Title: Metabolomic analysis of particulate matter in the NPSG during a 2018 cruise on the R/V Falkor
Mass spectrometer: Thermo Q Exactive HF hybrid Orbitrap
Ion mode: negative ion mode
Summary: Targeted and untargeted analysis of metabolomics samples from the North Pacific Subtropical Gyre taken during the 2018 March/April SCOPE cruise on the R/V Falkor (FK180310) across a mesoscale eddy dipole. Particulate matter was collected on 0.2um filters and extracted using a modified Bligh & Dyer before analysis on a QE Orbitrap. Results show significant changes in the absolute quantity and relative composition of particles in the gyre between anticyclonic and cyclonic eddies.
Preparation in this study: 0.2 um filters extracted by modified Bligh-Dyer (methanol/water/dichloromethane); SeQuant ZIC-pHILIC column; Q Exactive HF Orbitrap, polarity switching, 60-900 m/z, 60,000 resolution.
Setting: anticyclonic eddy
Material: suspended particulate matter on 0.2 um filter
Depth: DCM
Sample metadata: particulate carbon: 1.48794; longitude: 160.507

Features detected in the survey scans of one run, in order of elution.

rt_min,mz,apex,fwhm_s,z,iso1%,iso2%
8.57,104.024,2.9e4,8,-,-,-
8.58,138.859,7.0e4,20,-,-,-
8.58,61.037,5.4e4,7,-,-,-
8.58,98.973,4.9e4,32,-,-,-
8.60,199.954,7.9e4,42,-,-,-
8.62,61.017,1.2e5,5,-,-,-
8.62,140.975,9.8e4,16,-,-,-
8.62,255.087,3.7e4,10,-,-,-
8.63,99.019,4.7e4,31,-,-,-
8.63,111.044,3.4e4,6,-,-,-
8.65,200.951,5.7e4,10,-,-,-
8.65,301.130,4.3e4,10,-,-,-
8.66,217.048,1.3e5,18,-,-,-
8.66,100.003,4.5e4,27,-,-,-
8.66,103.998,4.1e4,7,-,-,-
8.66,107.037,3.9e4,6,-,-,-
8.66,185.154,3.4e4,22,-,-,-
8.68,289.093,3.8e4,28,-,-,-
8.69,241.108,4.7e4,11,-,-,-
8.71,60.870,1.4e5,6,-,-,-
8.71,289.070,7.9e4,25,-,-,-
8.71,219.045,4.8e4,14,-,-,-
8.71,196.064,4.5e4,27,-,-,-
8.71,96.008,3.5e4,18,-,-,-
8.71,253.942,3.0e4,29,-,-,-
8.71,101.034,3.0e4,7,-,-,-
8.72,90.009,1.1e5,9,-,-,-
8.72,144.056,9.1e4,9,-,-,-
8.72,200.094,6.5e4,9,-,-,-
8.72,160.051,5.6e4,10,-,-,-
8.72,119.024,5.1e4,7,-,-,-
8.72,216.089,4.9e4,18,-,-,-
8.72,133.059,4.5e4,5,-,-,-
8.72,210.078,4.4e4,23,-,-,-
8.72,229.072,4.3e4,9,-,-,-
8.72,124.998,4.1e4,13,-,-,-
8.72,164.046,3.9e4,4,-,-,-
8.72,231.124,3.8e4,17,-,-,-
8.72,270.799,3.6e4,7,-,-,-
8.74,162.067,7.5e4,14,-,-,-
8.74,89.013,7.4e4,8,-,-,-
8.74,183.067,4.3e4,21,-,-,-
8.74,138.030,3.7e4,18,-,-,-
8.74,96.911,3.5e4,6,-,-,-
8.75,61.998,5.4e4,10,-,-,-
8.75,171.102,5.0e4,19,-,-,-
8.75,219.124,2.9e4,18,-,-,-
8.77,60.974,3.6e4,8,-,-,-
8.77,162.838,3.6e4,30,-,-,-
8.77,154.880,3.1e4,11,-,-,-
8.78,227.329,3.9e4,11,-,-,-
8.78,116.917,3.7e4,9,-,-,-
8.78,311.169,3.6e4,11,-,-,-
8.80,61.027,5.8e4,19,-,-,-
8.80,233.067,4.4e4,22,-,-,-
8.80,245.140,3.1e4,6,-,-,-
8.80,345.156,2.9e4,15,-,-,-
8.81,152.046,3.9e4,17,-,-,-
8.81,196.025,3.8e4,27,-,-,-
8.81,104.024,3.2e4,13,-,-,-
8.83,131.035,1.2e5,7,-,-,-
8.83,125.035,5.2e4,14,-,-,-
8.83,146.035,3.7e4,18,-,-,-
8.83,241.108,3.0e4,13,-,-,-
8.85,248.054,6.4e4,50,-,-,-
8.85,199.097,2.9e4,24,-,-,-
8.85,191.093,2.7e4,18,-,-,-
8.86,246.057,1.5e5,61,-,-,-
8.86,263.114,1.5e5,38,-,-,-
8.86,60.957,6.1e4,12,-,-,-
8.86,123.044,2.2e4,9,-,-,-
8.88,196.801,4.4e4,25,-,-,-
8.88,61.036,3.6e4,13,-,-,-
8.88,81.045,3.1e4,17,-,-,-
8.88,658.666,2.5e4,6,-,-,-
8.89,172.062,7.8e4,12,-,-,-
8.89,194.803,7.7e4,16,-,-,-
8.89,69.008,5.4e4,23,-,-,-
8.89,213.089,5.1e4,22,-,-,-
8.89,121.040,5.1e4,13,-,-,-
8.89,225.089,4.2e4,19,-,-,-
8.89,96.056,3.9e4,11,-,-,-
8.89,156.056,3.5e4,14,-,-,-
8.89,239.106,3.2e4,8,-,-,-
8.89,150.030,2.8e4,19,-,-,-
8.89,182.964,2.7e4,6,-,-,-
8.89,152.034,2.5e4,10,-,-,-
8.89,270.798,2.3e4,15,-,-,-
8.91,158.908,2.4e4,6,-,-,-
8.92,192.806,3.6e4,22,-,-,-
8.94,87.971,3.4e5,13,-,-,-
8.94,164.046,3.8e4,8,-,-,-
8.94,319.140,3.4e4,22,-,-,-
8.94,115.029,2.6e4,9,-,-,-
8.94,692.671,2.5e4,7,-,-,-
8.94,193.072,2.5e4,11,-,-,-
8.94,264.117,2.4e4,18,-,-,-
8.94,215.009,2.4e4,5,-,-,-
8.95,200.931,3.9e4,36,-,-,-
8.95,127.896,3.7e4,30,-,-,-
8.95,82.953,3.1e4,6,-,-,-
8.95,197.808,2.9e4,24,-,-,-
8.95,103.998,2.8e4,19,-,-,-
8.95,174.078,2.6e4,5,-,-,-
8.95,151.039,2.5e4,17,-,-,-
8.97,131.035,1.9e5,9,-,-,-
8.97,121.051,1.8e5,6,-,-,-
8.97,163.062,1.4e5,6,-,-,-
8.97,202.073,5.0e4,14,-,-,-
8.97,140.046,3.0e4,22,-,-,-
8.97,169.051,2.9e4,26,-,-,-
8.97,110.024,2.4e4,9,-,-,-
8.97,299.114,1.8e4,6,-,-,-
8.98,123.901,1.9e5,39,-,-,-
8.98,111.044,2.3e4,4,-,-,-
9.00,61.001,1.6e5,11,-,-,-
9.00,260.918,1.6e4,6,-,-,-
9.02,143.034,2.3e4,18,-,-,-
9.03,659.333,3.9e4,7,-,-,-
9.03,198.934,3.5e4,32,-,-,-
9.03,352.989,3.1e4,24,-,-,-
9.03,257.939,2.2e4,17,-,-,-
9.05,74.939,3.8e5,16,-,-,-
9.05,61.002,3.2e4,7,-,-,-
9.06,61.017,4.0e4,5,-,-,-
9.06,802.006,3.8e4,11,-,-,-
9.06,311.169,2.7e4,8,-,-,-
9.06,391.198,2.4e4,13,-,-,-
9.06,167.020,2.2e4,9,-,-,-
9.06,229.144,2.2e4,10,-,-,-
9.06,169.098,1.5e4,7,-,-,-
9.09,125.899,7.5e4,26,-,-,-
9.09,172.028,3.6e4,7,-,-,-
9.09,160.062,2.4e4,15,-,-,-
9.09,132.953,2.3e4,16,-,-,-
9.09,572.990,1.5e4,5,-,-,-
9.11,154.017,6.2e4,19,-,-,-
9.11,501.654,2.7e4,18,-,-,-
9.11,123.019,2.1e4,7,-,-,-
9.11,99.008,2.0e4,9,-,-,-
9.14,764.671,2.3e4,4,-,-,-
9.15,131.035,8.8e4,7,-,-,-
9.15,89.013,3.1e4,8,-,-,-
9.15,164.046,1.5e4,5,-,-,-
9.17,458.996,2.1e4,12,-,-,-
9.19,658.666,6.0e4,15,-,-,-
9.19,236.114,1.7e4,5,-,-,-
9.20,766.670,5.1e4,16,-,-,-
9.20,569.995,4.6e4,25,-,-,-
9.20,657.335,3.9e4,16,-,-,-
9.20,786.335,3.3e4,13,-,-,-
9.20,119.946,1.8e4,17,-,-,-
9.22,329.483,2.4e5,20,-,-,-
9.22,839.005,1.3e5,13,-,-,-
9.22,692.671,8.5e4,10,-,-,-
9.22,407.990,8.3e4,14,-,-,-
9.22,802.672,8.0e4,4,-,-,-
9.22,596.497,7.1e4,20,-,-,-
9.22,834.679,6.7e4,11,-,-,-
9.22,840.670,6.5e4,12,-,-,-
9.22,802.006,6.5e4,9,-,-,-
9.22,661.329,5.2e4,17,-,-,-
9.22,384.483,5.0e4,16,-,-,-
9.22,785.669,4.8e4,12,-,-,-
9.22,517.324,4.7e4,15,-,-,-
9.22,820.339,3.7e4,12,-,-,-
9.22,804.669,3.6e4,11,-,-,-
9.22,553.991,3.0e4,9,-,-,-
9.22,821.005,3.0e4,11,-,-,-
9.22,496.328,2.8e4,16,-,-,-
9.22,679.663,2.7e4,15,-,-,-
9.22,874.007,2.6e4,7,-,-,-
9.22,872.011,2.6e4,7,-,-,-
9.22,286.106,2.4e4,10,-,-,-
9.22,267.111,2.4e4,6,-,-,-
9.22,787.999,2.4e4,11,-,-,-
9.22,833.016,2.1e4,7,-,-,-
9.22,317.125,1.9e4,4,-,-,-
9.22,705.499,1.8e4,11,-,-,-
9.23,462.990,1.6e5,21,-,-,-
9.23,783.006,1.0e5,14,-,-,-
9.23,382.486,8.4e4,13,-,-,-
9.23,461.991,8.1e4,17,-,-,-
9.23,598.494,7.5e4,21,-,-,-
9.23,332.479,6.7e4,10,-,-,-
9.23,658.002,5.9e4,11,-,-,-
9.23,410.985,5.3e4,16,-,-,-
9.23,110.916,5.3e4,23,-,-,-
9.23,731.335,5.2e4,10,-,-,-
9.23,605.663,4.6e4,7,-,-,-
9.23,837.672,4.3e4,13,-,-,-
9.23,621.002,4.0e4,20,-,-,-
9.23,385.482,3.8e4,15,-,-,-
9.23,567.998,3.2e4,14,-,-,-
9.23,801.009,2.2e4,8,-,-,-
9.23,659.664,1.6e4,10,-,-,-
9.25,106.922,1.8e5,22,-,-,-
9.25,303.980,1.5e5,22,-,-,-
9.25,697.997,5.9e4,13,-,-,-
9.25,176.952,4.8e4,23,-,-,-
